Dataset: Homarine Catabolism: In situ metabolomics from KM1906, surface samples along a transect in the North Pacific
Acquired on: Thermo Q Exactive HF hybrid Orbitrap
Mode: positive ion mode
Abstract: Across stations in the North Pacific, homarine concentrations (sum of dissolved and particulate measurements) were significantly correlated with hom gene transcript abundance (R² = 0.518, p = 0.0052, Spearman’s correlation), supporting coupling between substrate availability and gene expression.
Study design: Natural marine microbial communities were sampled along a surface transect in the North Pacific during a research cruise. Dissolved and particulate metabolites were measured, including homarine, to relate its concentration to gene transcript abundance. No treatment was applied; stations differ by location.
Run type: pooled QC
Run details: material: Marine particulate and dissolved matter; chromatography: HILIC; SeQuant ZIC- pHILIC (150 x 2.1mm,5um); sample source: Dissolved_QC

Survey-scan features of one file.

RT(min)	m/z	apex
14.85	70.041	1.7e4
14.86	140.959	4.6e4
14.88	335.978	2.5e4
14.88	73.066	2.2e4
14.88	93.045	2.0e4
14.88	94.046	1.9e4
14.88	166.065	1.8e4
14.89	274.894	2.0e4
14.91	274.910	3.1e4
14.91	197.017	1.9e4
14.91	198.001	1.8e4
14.92	66.035	2.2e4
14.92	296.918	1.9e4
14.92	110.060	1.7e4
14.94	164.128	4.3e4
14.94	452.881	3.6e4
14.94	313.996	3.6e4
14.94	268.893	3.3e4
14.94	124.041	2.3e4
14.94	346.982	1.8e4
14.96	261.121	2.5e4
14.96	140.082	1.9e4
14.97	106.972	2.2e4
14.97	447.348	1.7e4
14.99	186.186	3.2e4
15.00	421.874	1.8e4
15.02	357.099	2.2e4
15.02	275.928	2.1e4
15.04	378.863	2.0e4
15.04	418.895	1.9e4
15.05	436.343	1.8e4
15.07	128.093	2.4e4
15.07	502.881	2.2e4
15.07	370.983	2.0e4
15.07	416.374	1.9e4
15.08	60.058	2.3e4
15.10	95.019	1.8e4
15.13	60.045	9.3e4
15.13	213.078	2.5e4
15.13	124.040	2.4e4
15.13	140.144	2.4e4
15.13	213.278	2.3e4
15.13	473.898	2.0e4
15.13	284.295	2.0e4
15.13	243.207	1.9e4
15.13	416.862	1.7e4
15.14	95.061	1.0e5
15.14	96.056	8.5e4
15.14	97.040	8.1e4
15.14	96.045	7.6e4
15.14	77.039	6.2e4
15.14	120.056	5.7e4
15.14	113.046	4.6e4
15.14	69.045	4.4e4
15.14	124.051	4.0e4
15.14	106.066	2.7e4
15.14	246.099	2.5e4
15.14	107.061	2.2e4
15.14	275.143	2.0e4
15.14	144.081	1.8e4
15.14	334.090	1.8e4
15.14	287.179	1.7e4
15.14	682.799	1.7e4
15.16	85.052	6.2e4
15.16	111.056	4.3e4
15.16	70.041	2.7e4
15.16	122.072	2.1e4
15.16	108.045	1.8e4
15.16	122.060	1.7e4
15.19	135.067	2.2e4
15.19	126.066	2.1e4
15.19	227.263	1.9e4
15.19	266.915	1.9e4
15.19	121.051	1.7e4
15.21	127.087	1.9e4
15.21	233.123	1.8e4
15.22	277.099	2.0e4
15.22	107.967	1.8e4
15.24	60.058	2.4e4
15.24	354.051	2.4e4
15.24	382.130	2.1e4
15.24	119.062	1.7e4
15.24	109.076	1.7e4
15.25	474.894	7.7e4
15.25	227.266	2.1e4
15.25	379.902	2.1e4
15.27	250.051	2.3e4
15.27	179.064	2.2e4
15.27	208.128	2.1e4
15.27	280.163	1.9e4
15.27	252.046	1.9e4
15.27	230.175	1.7e4
15.27	107.086	1.7e4
15.28	128.107	2.2e4
15.28	117.139	1.7e4
15.28	97.065	1.7e4
15.28	214.984	1.7e4
15.30	89.108	5.9e4
15.30	101.060	2.0e4
15.30	93.045	1.8e4
15.30	123.117	1.7e4
15.30	211.108	1.7e4
15.31	170.154	1.8e4
15.33	105.045	3.7e4
15.33	164.136	2.3e4
15.33	360.181	1.8e4
15.36	127.074	4.0e4
15.36	87.067	2.1e4
15.36	238.035	2.0e4
15.38	240.884	1.9e4
15.39	186.953	2.5e4
15.39	342.107	1.9e4
15.39	195.122	1.7e4
15.41	397.916	5.1e4
15.41	600.850	2.7e4
15.41	186.197	2.0e4
15.41	282.279	1.8e4
15.42	130.061	1.7e4
15.44	127.087	2.4e4
15.44	358.202	2.3e4
15.47	343.154	1.7e4
15.48	207.018	2.5e4
15.48	105.034	2.5e4
15.48	208.935	2.3e4
15.48	265.177	1.8e4
15.48	229.199	1.8e4
15.50	404.859	2.9e4
15.50	156.991	2.6e4
15.50	179.064	2.0e4
15.50	208.127	1.8e4
15.50	315.301	1.7e4
15.50	335.979	1.7e4
15.51	416.374	1.8e4
15.51	115.051	1.8e4
15.51	147.081	1.7e4
15.51	128.107	1.7e4
15.53	392.961	3.3e4
15.53	101.108	2.0e4
15.53	423.869	1.8e4
15.53	89.060	1.7e4
15.55	214.906	2.1e4
15.55	317.943	1.7e4
15.56	233.123	1.9e4
15.58	198.149	1.8e4
15.59	198.185	2.7e4
15.59	82.014	2.1e4
15.59	360.987	1.7e4
15.61	469.939	5.4e4
15.61	266.915	2.5e4
15.61	426.885	2.2e4
15.61	159.065	1.8e4
15.61	520.356	1.7e4
15.62	344.892	3.1e4
15.62	232.114	2.4e4
15.62	152.128	1.9e4
15.64	139.988	3.0e4
15.64	178.986	2.6e4
15.67	318.939	7.0e4
15.67	475.894	3.1e4
15.67	227.263	2.2e4
15.67	211.097	2.1e4
15.67	470.938	1.7e4
15.68	313.984	4.7e4
15.68	402.885	3.4e4
15.68	440.906	2.9e4
15.68	295.973	1.8e4
15.68	169.122	1.8e4
15.68	72.045	1.7e4
15.70	457.880	4.0e4
15.70	393.958	2.6e4
15.73	115.051	2.1e4
15.73	506.853	2.0e4
15.75	382.877	6.3e4
15.76	289.249	2.2e4
15.76	116.082	2.0e4
15.76	447.347	1.9e4
15.76	547.916	1.7e4
15.78	300.928	3.8e4
15.78	578.868	2.9e4
15.78	536.166	2.2e4
15.78	573.913	1.8e4
15.79	390.965	3.7e4
15.79	500.891	3.1e4
15.79	504.862	2.7e4
15.79	443.899	1.7e4
15.79	117.139	1.7e4
15.79	303.903	1.7e4
15.81	522.873	3.2e4
15.81	128.082	1.8e4
15.81	422.913	1.7e4
15.81	513.947	1.7e4
15.84	124.041	2.6e4
15.84	656.846	1.9e4
15.88	435.951	2.5e4
15.90	193.002	2.6e4
15.90	73.040	1.7e4
15.92	183.102	2.5e4
15.92	419.047	1.8e4
15.92	200.201	1.8e4
15.92	153.091	1.8e4
15.93	304.248	1.8e4
15.96	357.973	2.5e4
15.98	360.988	1.8e4
15.98	499.894	1.8e4
15.98	86.097	1.7e4
15.99	354.099	1.8e4
16.01	596.879	2.2e4
16.02	244.933	5.1e4
16.02	169.122	1.8e4
16.02	256.984	1.7e4
16.04	518.902	2.7e4
16.04	117.139	1.7e4
16.05	133.097	4.1e4
16.10	364.867	1.7e4
16.12	66.035	1.8e4
16.13	124.041	2.7e4
16.13	476.891	1.8e4
16.13	151.097	1.8e4
16.13	172.133	1.8e4
16.16	280.163	1.8e4
16.19	188.128	1.9e4
16.19	335.978	1.9e4
16.19	100.051	1.8e4
16.21	502.881	2.4e4
16.26	86.097	1.7e4
16.27	95.025	7.8e4
16.27	138.066	2.0e4
16.30	60.058	2.4e4
16.30	186.197	1.9e4
16.30	156.991	1.9e4
16.33	208.127	1.7e4
16.35	140.126	1.7e4
16.37	232.114	1.8e4
16.38	162.907	3.4e4
16.38	198.149	1.9e4
16.41	314.147	2.0e4
16.43	261.121	1.8e4
16.43	243.937	1.7e4
16.44	149.117	1.8e4
16.44	284.295	1.7e4
16.46	250.051	2.0e4
16.46	116.053	1.7e4
16.49	124.041	2.5e4
16.54	97.051	3.3e4
16.54	213.078	2.5e4
16.54	144.081	2.3e4
16.54	148.112	2.1e4
16.54	125.082	2.1e4
16.54	106.066	1.9e4
16.54	127.087	1.9e4
16.55	95.061	9.1e4
16.55	85.051	8.6e4
16.55	96.056	8.0e4
16.55	97.040	7.0e4
16.55	120.056	6.3e4
16.55	84.056	4.0e4
16.55	85.077	3.5e4
16.55	113.046	3.5e4
16.55	86.097	2.8e4
16.55	120.081	2.7e4
16.57	246.099	2.1e4
16.57	287.179	1.9e4
16.57	604.821	1.8e4
16.57	73.085	1.8e4
16.57	105.070	1.7e4
16.58	484.871	1.7e4
16.60	240.884	1.9e4
16.60	682.799	1.9e4
16.60	120.072	1.8e4
16.60	115.076	1.7e4
16.60	304.248	1.7e4
16.61	260.151	8.5e4
16.61	227.257	2.2e4
16.61	412.890	1.7e4
16.63	356.989	5.5e4
16.63	395.920	5.1e4
16.63	323.910	2.2e4
16.63	179.064	1.9e4
16.63	333.056	1.7e4
16.64	521.876	1.7e4
16.66	70.041	3.0e4
16.66	506.853	2.0e4
16.66	101.035	1.9e4
16.66	107.086	1.9e4
16.66	317.943	1.8e4
16.66	159.149	1.7e4
16.67	144.138	3.8e4
16.67	398.913	3.1e4
16.67	479.864	2.7e4
16.67	399.347	1.8e4
16.67	88.022	1.7e4
16.69	184.889	3.6e4
16.69	379.902	2.3e4
16.69	289.249	2.2e4
16.71	469.115	1.8e4
16.71	295.973	1.7e4
16.71	303.903	1.7e4
16.72	417.050	2.8e4
16.72	124.041	2.3e4
16.74	420.332	2.5e4
16.74	211.097	2.1e4
16.75	105.045	4.8e4
16.75	230.175	2.6e4
16.75	125.108	2.4e4
16.75	383.877	2.4e4
16.75	227.201	1.9e4
16.75	275.143	1.7e4
16.78	604.822	2.4e4
16.78	274.994	2.0e4
16.78	314.147	1.7e4
16.78	111.081	1.7e4
16.80	138.055	8.0e4
16.80	164.921	7.9e4
16.80	97.077	7.8e4
16.80	117.066	4.5e4
16.80	136.062	3.8e4
16.80	107.967	3.7e4
16.80	135.067	3.1e4
16.80	73.077	3.1e4
16.80	115.087	2.5e4
16.80	76.076	2.4e4
16.80	100.040	2.1e4
16.80	72.045	2.0e4
16.81	110.060	1.7e4
16.81	324.217	1.7e4
16.83	67.042	2.2e4
16.83	419.047	1.9e4
16.83	100.051	1.9e4
16.83	360.180	1.8e4
16.84	185.117	2.1e4
16.84	101.080	2.0e4
16.84	255.116	1.9e4
16.84	171.102	1.8e4
16.86	582.839	2.8e4
16.86	228.105	2.6e4
16.86	129.091	1.7e4
16.87	287.179	1.9e4
16.87	188.128	1.9e4
16.87	122.097	1.9e4
16.87	183.102	1.8e4
16.87	82.014	1.7e4
16.89	227.253	2.1e4
16.89	447.348	2.1e4
16.89	63.064	2.0e4
16.89	338.870	1.9e4
16.89	423.870	1.7e4
16.91	252.046	2.0e4
16.91	354.051	1.7e4
16.91	344.076	1.7e4
16.92	482.837	3.5e4
16.92	108.045	2.0e4
16.92	359.988	1.9e4
16.95	473.898	2.6e4
16.97	478.866	5.0e4
16.97	444.895	2.6e4
16.97	167.107	2.4e4
16.97	357.974	1.8e4
16.97	151.112	1.8e4
16.98	401.887	6.8e4
16.98	304.900	4.5e4
16.98	362.929	3.1e4
16.98	412.889	2.0e4
16.98	179.064	1.9e4
16.98	89.060	1.8e4
17.00	124.042	2.7e4
17.00	169.122	1.8e4
17.01	233.123	1.9e4
17.04	475.110	2.1e4
17.04	381.881	2.0e4
17.04	155.107	2.0e4
17.04	128.107	2.0e4
17.06	552.872	1.9e4
17.07	96.958	8.2e4
17.07	77.039	6.9e4
17.07	318.939	6.9e4
17.07	469.115	2.2e4
17.07	129.957	1.9e4
17.07	113.060	1.7e4
17.07	265.177	1.7e4
17.09	413.052	3.7e4
17.09	421.873	2.1e4
17.09	214.906	2.0e4
17.09	303.903	1.9e4
17.11	240.919	4.0e4
17.11	436.343	2.0e4
17.11	274.894	1.8e4
17.11	124.097	1.8e4
17.12	212.212	3.4e4
17.12	321.914	3.3e4
17.12	172.133	1.7e4
17.12	280.984	1.7e4
17.14	122.007	6.1e4
17.14	199.169	3.2e4
17.14	480.861	2.2e4
17.14	536.864	1.9e4
17.14	435.951	1.8e4
17.15	378.903	3.7e4
17.15	174.131	2.0e4
17.17	360.988	2.0e4
17.17	242.955	1.8e4
